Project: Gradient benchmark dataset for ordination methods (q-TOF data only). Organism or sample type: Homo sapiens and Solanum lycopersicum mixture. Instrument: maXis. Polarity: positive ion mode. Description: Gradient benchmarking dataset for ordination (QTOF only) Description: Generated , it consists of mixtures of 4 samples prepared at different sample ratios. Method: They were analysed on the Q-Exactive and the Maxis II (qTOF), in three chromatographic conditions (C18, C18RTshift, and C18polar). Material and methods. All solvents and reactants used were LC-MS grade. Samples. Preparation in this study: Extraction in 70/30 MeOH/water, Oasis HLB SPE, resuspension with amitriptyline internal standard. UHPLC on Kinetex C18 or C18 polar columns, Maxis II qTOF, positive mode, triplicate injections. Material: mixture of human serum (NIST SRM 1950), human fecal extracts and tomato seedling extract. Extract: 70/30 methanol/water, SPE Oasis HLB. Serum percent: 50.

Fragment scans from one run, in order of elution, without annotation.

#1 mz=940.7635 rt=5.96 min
**large [over 20%]** 187.1069
**small [up to 20%]** 129.1009 130.1039 181.0961 184.0695 188.1077 209.0917 215.1345 242.1876 298.1445 316.1466 428.2401 463.2302 499.2877 500.2847 550.2560 592.2598 846.4460

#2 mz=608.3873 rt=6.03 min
**large [over 20%]** 171.1222 199.1158 273.1411 274.1442 286.1512 287.1561 335.1260
**small [up to 20%]** 89.0436 100.0841 115.0860 157.0938 182.0927 215.0853 217.1351 293.1749 301.1514 336.1215 606.4474

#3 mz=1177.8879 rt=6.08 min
**large [over 20%]** 357.2785 358.2817
**small [up to 20%]** 339.2681 340.2719 359.2850 375.2891 376.2924 393.2995 767.5809 768.5833 785.5912 786.5954 787.5967

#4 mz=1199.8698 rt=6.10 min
**large [over 20%]** 415.2815 416.2855
**small [up to 20%]** 413.2660 414.2684 417.2870 433.2916 434.2963 807.5726 808.5765 809.5812

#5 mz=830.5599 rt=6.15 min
**large [over 20%]** 299.2591 440.2762
**small [up to 20%]** 155.0110 173.0178 216.0627 229.0483 268.2592 299.1938 300.2623 301.2592 379.2220 422.2648 437.1940 440.1925 441.2820 443.2766 622.0333 828.4517

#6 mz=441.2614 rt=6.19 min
**large [over 20%]** 155.0097 299.2577 300.2609
**small [up to 20%]** 95.0824 98.9832 109.0979 137.1291 156.0118 165.0917 173.0208 216.0629 229.0482 243.2364 268.2625 269.2667 299.1825 301.2616 379.2238

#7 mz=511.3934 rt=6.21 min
**large [over 20%]** 137.1055 321.2593 475.3701
**small [up to 20%]** 121.1009 138.1103 159.1136 161.1330 199.1478 211.1466 243.1769 322.2570 339.2703 435.1815 457.3589 476.3735 493.3727 509.3724 511.3936

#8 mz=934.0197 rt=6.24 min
**large [over 20%]** 129.1009 187.1075
**small [up to 20%]** 184.0711 188.1078 209.0921 228.1317 290.0777 298.1407 299.2562 384.2243 387.1337 428.2453 472.2257 494.3252 500.2188 613.3038 683.4091 849.4160

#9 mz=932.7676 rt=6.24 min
**large [over 20%]** 187.1064
**small [up to 20%]** 129.1001 183.1456 188.1105 209.0904 242.1862 259.0922 290.0779 298.1340 316.1471 387.1318 428.2538 473.2551 494.3229 499.2998 500.2240 501.2301 613.3061

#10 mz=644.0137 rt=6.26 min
**large [over 20%]** 334.1419
**small [up to 20%]** 82.0716 126.0862 155.0728 160.0984 227.0741 237.0907 312.1566 313.2765 314.2721 335.1523 602.0235 644.0077

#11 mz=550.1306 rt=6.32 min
**large [over 20%]** 136.9301 154.9377 172.9508 180.1028 190.9633 197.9835 210.9681 228.9799 230.9753 417.1682 418.1784 435.1817 436.1815 453.1939 475.9886 478.2263 540.0100
**small [up to 20%]** 192.9575

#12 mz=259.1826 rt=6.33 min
**large [over 20%]** 136.9293 154.9417 172.9525 190.9625 215.1174 228.9785
**small [up to 20%]** 122.0928 134.0962 174.9453 192.9561 201.1015 210.9656 215.9956 229.1336 230.1398 244.1545 246.9888 259.1825

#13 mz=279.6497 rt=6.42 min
**large [over 20%]** 104.1070 124.9995 136.9307 154.9398 172.9543 184.0721 190.9622 216.9781 240.1000
**small [up to 20%]** 86.0944 98.9841 112.9883 131.0009 165.0074 180.9570 181.0228 228.9796 257.1085

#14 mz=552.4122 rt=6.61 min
**large [over 20%]** 165.0894 167.0691 184.0738 442.3632 457.3135 516.3873 517.3863
**small [up to 20%]** 97.0986 104.1059 123.1150 151.0792 166.0915 178.0872 195.0512 219.1359 443.3705 518.3806 534.3932

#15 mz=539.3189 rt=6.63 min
**large [over 20%]** 104.1058 146.9810 483.2471
**small [up to 20%]** 86.0954 184.0721 216.9784 240.1009 337.2056 337.2735 338.2779 359.2559 439.2202 473.1964 474.2015 484.2491 502.2561 502.3286 503.3297

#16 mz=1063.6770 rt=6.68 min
**large [over 20%]** 104.1064 184.0736 520.3382 521.3406 544.3376 545.3427
**small [up to 20%]** 184.0443 483.2481 502.3277 507.2488 508.2507 522.3522 526.3270 542.3214 543.3314 546.3418 566.3218 567.3260

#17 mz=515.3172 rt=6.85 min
**large [over 20%]** 146.9804 313.2736 459.2455
**small [up to 20%]** 104.1062 109.0965 181.0303 184.0738 189.1733 216.9868 239.2378 240.0987 257.2494 296.9417 314.2777 449.1968 460.2538 513.3126 513.3543

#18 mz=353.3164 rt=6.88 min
**large [over 20%]** 98.9749 158.9955 309.2888 353.3163
**small [up to 20%]** 81.0685 93.0694 96.0894 107.0841 116.9809 131.0863 134.9957 135.1129 147.1181 153.0074 177.0075 195.0157 265.2687 311.1824

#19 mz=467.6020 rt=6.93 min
**large [over 20%]** 149.0938 189.1256 275.1534
**small [up to 20%]** 111.1182 130.9964 135.1134 147.0278 150.0975 151.0804 175.1086 190.1290 203.1403 218.1624 239.1352 257.1425 276.1577 293.1652 412.3744

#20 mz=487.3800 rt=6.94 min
**large [over 20%]** 275.1545 293.1670 313.2721 485.3169 485.3687
**small [up to 20%]** 97.9954 116.9862 131.0033 149.0964 173.0207 189.0130 199.1451 235.1117 242.1398 269.0822 276.1693 313.1727 313.2481

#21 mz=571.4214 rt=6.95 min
**large [over 20%]** 297.2021
**small [up to 20%]** 104.1076 155.0739 161.1352 184.0740 185.0708 295.2280 296.2205 296.6916 298.2068 299.2089 347.2075 363.2768 364.2876 365.0904 449.2022 467.2051 509.2546

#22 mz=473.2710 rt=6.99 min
**large [over 20%]** 190.9637 195.0036 308.9434 313.2727 412.3189 433.2315 449.1970
**small [up to 20%]** 165.0907 172.9531 228.9768 255.2104 270.9240 326.9534 364.9654 394.3115 415.2175 450.1991 467.2059

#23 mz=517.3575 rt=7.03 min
**large [over 20%]** 104.1051 146.9784 184.0737 313.2719 459.2464 460.2464
**small [up to 20%]** 145.0496 156.1384 161.1367 185.0778 279.1830 286.0273 485.3467 487.2769 488.2776 499.3420 502.3239 515.3424

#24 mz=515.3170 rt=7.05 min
**large [over 20%]** 104.1056 313.2720 459.2467
**small [up to 20%]** 105.1112 146.9806 162.9430 184.0711 198.9680 216.9758 240.0980 254.9926 314.2796 415.2186 449.1970 460.2522 478.2601 478.3285 479.3347

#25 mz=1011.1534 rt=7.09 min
**large [over 20%]** 104.1056 459.2472 518.3203
**small [up to 20%]** 105.1079 184.0721 460.2522 478.3277 496.3386 510.3542 511.3578 515.3117 515.8146 519.3234 520.3315 762.9758 763.4813 926.5184 1011.1422

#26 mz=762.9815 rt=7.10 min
**large [over 20%]** 104.1060 184.0724 459.2491 518.3236
**small [up to 20%]** 86.0955 105.1089 313.2724 460.2501 478.2621 478.3301 479.3346 496.3412 510.3463 515.3243 515.8202 519.3237 555.1771 614.2551

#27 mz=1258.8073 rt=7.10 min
**large [over 20%]** 104.1055 459.2446 496.3409 518.3209 519.3245
**small [up to 20%]** 105.1097 184.0739 497.3444 510.3529 511.3535 515.3147 599.4445 926.5192 1010.6349 1011.1406 1011.6435 1013.6434 1014.6569

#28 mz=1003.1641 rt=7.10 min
**large [over 20%]** 104.1057 184.0734 459.2476 496.3399 497.3428 518.3205 519.3202
**small [up to 20%]** 86.0970 105.1086 146.9787 460.2515 478.3231 498.3449 510.3568 520.3271 534.2895 991.6636 992.6714

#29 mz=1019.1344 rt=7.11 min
**large [over 20%]** 104.1058 184.0737 459.2472 496.3386 497.3412 518.3212 519.3234
**small [up to 20%]** 105.1098 378.9898 460.2440 461.2401 478.3300 479.3324 520.3275 550.2657 653.3597 673.2352 1015.6723

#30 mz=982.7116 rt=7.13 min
**large [over 20%]** 104.1057 184.0728 459.2462 496.3371 497.3406 518.3209 519.3256
**small [up to 20%]** 156.0742 313.2754 325.2788 460.2488 478.3355 479.3404 498.3421 507.2771 520.3305 550.2645 568.3329

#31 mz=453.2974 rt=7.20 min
**large [over 20%]** 366.2587 453.2955
**small [up to 20%]** 112.9967 119.0873 128.0312 147.0546 155.0095 163.1454 184.0718 185.1310 201.1214 213.0145 227.0628 313.2701 314.2742 367.2550 391.3020 435.2794

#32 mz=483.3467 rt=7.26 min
**large [over 20%]** 483.3458
**small [up to 20%]** 105.0697 112.1129 121.0652 135.0790 135.1180 149.1294 157.0716 165.0840 166.0973 177.0885 184.0737 212.1585 313.2724 314.2759 339.2211 339.2907

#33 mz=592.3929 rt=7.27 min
**large [over 20%]** 199.1181 217.1285 592.3870
**small [up to 20%]** 113.0909 115.0820 139.0785 157.0976 158.0817 182.0893 184.0733 200.1013 218.1311 219.0828 242.1629 261.1000 320.1363 321.1395 339.2241

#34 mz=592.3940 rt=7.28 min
**large [over 20%]** 199.1188 217.1287 592.3885
**small [up to 20%]** 112.0866 115.0840 154.0954 157.0980 158.0816 175.1190 182.0921 200.1057 218.1318 261.0967 286.0822 286.1540 299.1351 303.1106 320.1360

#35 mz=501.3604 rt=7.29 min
**large [over 20%]** 337.2710 499.3756 501.3531
**small [up to 20%]** 119.0860 165.0895 184.0732 186.0756 195.0009 202.0216 264.2875 337.1935 338.2720 339.2917 415.3172 459.2472 469.3713 470.3719 498.3513

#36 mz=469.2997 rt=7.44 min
**large [over 20%]** 98.9831 155.0096 327.2890
**small [up to 20%]** 95.0850 109.1002 145.0980 173.0200 189.1278 189.1612 191.1371 201.1614 205.1563 215.1800 219.1795 229.0486 296.2941 328.2878 469.3055

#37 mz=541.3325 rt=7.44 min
**large [over 20%]** 104.1055 339.2888 485.2632
**small [up to 20%]** 86.0957 146.9817 184.0733 216.9775 240.0975 339.2271 340.2934 441.2428 445.2036 457.2045 475.2097 485.1857 486.2688 504.3451 505.3436

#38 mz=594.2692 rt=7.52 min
**large [over 20%]** 180.0999 301.1550 308.1263
**small [up to 20%]** 104.1027 181.1027 286.1400 301.0916 302.1562 303.1595 309.1271 326.1361 327.1362 466.2325 467.2261 475.2142 514.2642 549.2679 591.3945

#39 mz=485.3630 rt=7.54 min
**large [over 20%]** 485.3588
**small [up to 20%]** 98.9860 104.1055 110.0599 145.1047 153.0892 155.0070 159.1188 184.0702 187.0343 188.0400 231.1781 246.1504 321.2193 339.2709 359.1378

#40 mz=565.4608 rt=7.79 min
**large [over 20%]** 95.0857 135.1135 149.1287 151.1099 163.1508 177.1687 195.1360 209.1549 249.1858 323.2764 324.2823 341.2851 359.2974
**small [up to 20%]** 136.1187 181.1237 213.1656 277.2184 360.2942

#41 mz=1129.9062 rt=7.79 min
**large [over 20%]** 341.2843 359.2941 360.2977
**small [up to 20%]** 135.1180 149.1318 155.0697 163.1467 177.1604 189.1643 195.1380 209.1509 235.1668 245.2231 249.1845 263.2015 323.2726 342.2881 377.3028

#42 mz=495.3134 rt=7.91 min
**large [over 20%]** 98.9837 155.0099 184.0714
**small [up to 20%]** 95.0866 96.0878 104.1060 109.0987 125.0003 156.0148 165.0912 173.0192 185.0742 205.1221 229.0432 335.2525 353.3186 354.3131 477.3149

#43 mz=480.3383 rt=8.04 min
**large [over 20%]** 275.1532
**small [up to 20%]** 79.0511 147.1215 149.0981 149.1324 165.0893 217.1214 239.1319 240.1289 257.1436 258.1465 276.1551 277.1553 293.1633 294.1706 295.1588 298.1607 407.2805

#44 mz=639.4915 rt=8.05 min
**large [over 20%]** 275.1515
**small [up to 20%]** 182.1171 207.1387 239.1348 257.0603 257.1428 258.1466 276.1580 293.1624 294.1664 323.1974 328.0533 457.3140

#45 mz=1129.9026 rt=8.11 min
**large [over 20%]** 359.2936 360.2969
**small [up to 20%]** 149.1317 163.1472 169.1214 177.1630 191.1783 195.1376 209.1531 223.1688 237.1846 245.2265 249.1845 263.1996 323.2726 341.2833 342.2867 361.3001

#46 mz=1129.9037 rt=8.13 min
**large [over 20%]** 359.2939 360.2974
**small [up to 20%]** 149.1315 163.1474 169.1219 177.1632 191.1788 195.1375 209.1535 223.1687 237.1847 245.2263 249.1847 263.1997 323.2729 341.2833 342.2863 361.3010

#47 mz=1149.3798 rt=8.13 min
**large [over 20%]** 359.2942 360.2971 399.2866 755.5262
**small [up to 20%]** 149.1319 195.1375 341.2827 357.2784 400.2899 557.4110 557.9140 756.5302 757.5339 773.5369 774.5402 791.5520 1113.8168 1114.8102

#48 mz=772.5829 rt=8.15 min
**large [over 20%]** 399.2865
**small [up to 20%]** 109.1003 135.1147 181.1189 195.1385 203.1800 209.1475 263.1969 357.2787 359.2948 360.3031 400.2893 415.2489 433.2606 434.2662 451.2766 755.5327 756.5308

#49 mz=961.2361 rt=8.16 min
**large [over 20%]** 359.2924 360.2932 399.2878 755.5247
**small [up to 20%]** 135.1151 195.1314 341.2877 357.2776 400.2882 415.2569 433.2718 451.2696 549.2472 756.5304 757.5468 773.5348 774.5419 791.5426

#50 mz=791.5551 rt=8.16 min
**large [over 20%]** 433.2628 451.2721 452.2788 791.5504
**small [up to 20%]** 155.0719 299.2480 359.2989 397.2320 399.2896 415.2524 416.2622 431.3047 434.2669 437.1894 451.1714 453.2755 474.2792 474.3005

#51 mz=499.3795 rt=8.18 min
**large [over 20%]** 451.2710 469.3661 499.3746
**small [up to 20%]** 98.9834 155.0108 156.0122 184.0751 397.2392 413.3115 415.2461 416.2547 433.2655 455.3180 469.2871 470.3711 471.3595 497.3116 497.3633

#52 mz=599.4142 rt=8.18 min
**large [over 20%]** 165.0898 221.1527
**small [up to 20%]** 145.1019 147.0697 157.0999 163.1090 189.1238 199.1465 203.1441 204.1482 211.1432 247.1696 287.2029 299.2014 327.2277 419.2884 427.1121 427.2924

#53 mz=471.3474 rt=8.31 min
**large [over 20%]** 471.3476
**small [up to 20%]** 95.0870 103.0517 159.9253 163.1136 165.0921 175.1472 205.1268 226.1709 321.2724 322.2859 323.2862 332.2288 468.3837

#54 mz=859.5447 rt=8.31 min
**large [over 20%]** 859.5378
**small [up to 20%]** 123.0402 144.0746 373.0100 471.3412 559.2423 857.6218

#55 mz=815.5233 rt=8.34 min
**large [over 20%]** 121.0629 165.0914 180.9633 203.0330 217.0986 397.2680 415.2824 441.3395 573.3597

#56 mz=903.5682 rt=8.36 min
**large [over 20%]** 903.5645
**small [up to 20%]** 121.1000 170.0939 283.1161 397.2605 415.2736 449.2481 455.3254 470.3358 471.3411 525.2360 529.2302 649.7811 863.5289 893.3683

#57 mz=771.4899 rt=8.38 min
**large [over 20%]** 771.4853
**small [up to 20%]** 108.0887 336.1672 355.1933 356.1864 375.2411 397.2130 397.2738 398.2728 449.2452 471.2966 588.3676 623.4028 624.4130 642.4183 715.4934 752.4329 769.4323

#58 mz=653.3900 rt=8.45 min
**large [over 20%]** 653.3881
**small [up to 20%]** 177.1303 281.1784 333.2245 345.1743 357.2777 431.2565 449.2381 567.2707 595.3810 596.3947

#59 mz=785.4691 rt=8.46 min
**large [over 20%]** 785.4658
**small [up to 20%]** 163.1115 173.0523 173.0830 184.0739 413.2343 430.3575 431.2072 431.2674 432.2540 449.2583 450.2732 472.2787 487.3663 727.4921 783.5234

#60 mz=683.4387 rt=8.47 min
**large [over 20%]** 683.4306
**small [up to 20%]** 145.0903 588.3323

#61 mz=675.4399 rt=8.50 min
**large [over 20%]** 103.0384 104.1049 120.0857 133.0886 147.0828 163.0729 163.1025 184.0732 235.1201 235.2012 247.1782 247.2020 262.0850 291.2336 335.2399 506.3344 622.0446

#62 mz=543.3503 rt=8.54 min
**large [over 20%]** 104.1058 341.3054 487.2796
**small [up to 20%]** 125.0012 146.9809 163.0189 184.0717 198.9681 216.9795 240.0996 296.9418 334.9587 447.2109 477.2353 488.2804 506.2895 506.3605 507.3626

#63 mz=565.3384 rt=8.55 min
**large [over 20%]** 565.3351
**small [up to 20%]** 141.0141 145.0984 165.0888 167.0406 181.0783 202.0435 205.1211 213.0780 214.0797 301.1265 322.2106 329.0926 339.2280 485.2813 507.3288 508.3309 509.3359

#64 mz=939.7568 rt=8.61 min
**large [over 20%]** 357.2309 639.4858 640.4891
**small [up to 20%]** 339.2205 340.2242 358.2345 359.2338 375.2416 376.2452 641.4928

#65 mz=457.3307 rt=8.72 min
**large [over 20%]** 457.3286
**small [up to 20%]** 121.0990 135.1134 145.0993 149.0934 165.0892 173.1340 217.1229 253.1933 256.2116 271.2040 283.2370 321.2733 339.2256 341.1643 357.2252 415.3304 455.3226

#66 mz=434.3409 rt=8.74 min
**large [over 20%]** 150.0671 161.1331 177.0913 253.1959 271.2064 289.2152 290.2221
**small [up to 20%]** 107.0859 138.0662 147.1171 159.1152 162.1375 175.0774 178.0954 179.1082 255.2068 273.2194 415.3163

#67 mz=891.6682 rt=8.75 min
**large [over 20%]** 456.3199 457.3292 458.3308
**small [up to 20%]** 110.9680 321.2751 455.2530 455.3310 456.2301 459.3396 460.3227 473.2738 889.6389

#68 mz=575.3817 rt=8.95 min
**large [over 20%]** 575.3769
**small [up to 20%]** 199.1485 517.3716 518.3874 572.0521

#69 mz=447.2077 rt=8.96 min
**large [over 20%]** 165.0903
**small [up to 20%]** 105.0680 119.0840 136.0741 137.0960 138.1023 145.1007 151.0731 152.0771 166.0930 179.1017 191.1791 197.1131 205.1207 217.0428 239.0360 444.3463 447.2013

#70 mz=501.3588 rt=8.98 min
**large [over 20%]** 501.3561
**small [up to 20%]** 121.1034 443.3506 498.3506 498.4272 499.3434

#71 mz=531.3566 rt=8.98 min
**large [over 20%]** 531.3524
**small [up to 20%]** 91.0545 149.0984 151.0903 165.0962 201.0939 207.1662 396.2775 471.2926 473.3424 474.3553 475.3152

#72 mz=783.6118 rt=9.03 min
**large [over 20%]** 484.3524 485.3594 486.3641
**small [up to 20%]** 184.0728 321.2434 321.2759 483.3419 487.3654

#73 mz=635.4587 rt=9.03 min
**large [over 20%]** 355.2146 373.2263
**small [up to 20%]** 184.0741 321.2353 337.1009 337.2055 338.2083 356.2193 357.2209 374.2292 375.2346 378.2339 396.2446 635.4575

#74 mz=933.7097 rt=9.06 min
**large [over 20%]** 355.2151 635.4543 636.4572
**small [up to 20%]** 337.2045 356.2187 373.2257 374.2293 637.4595 638.4624
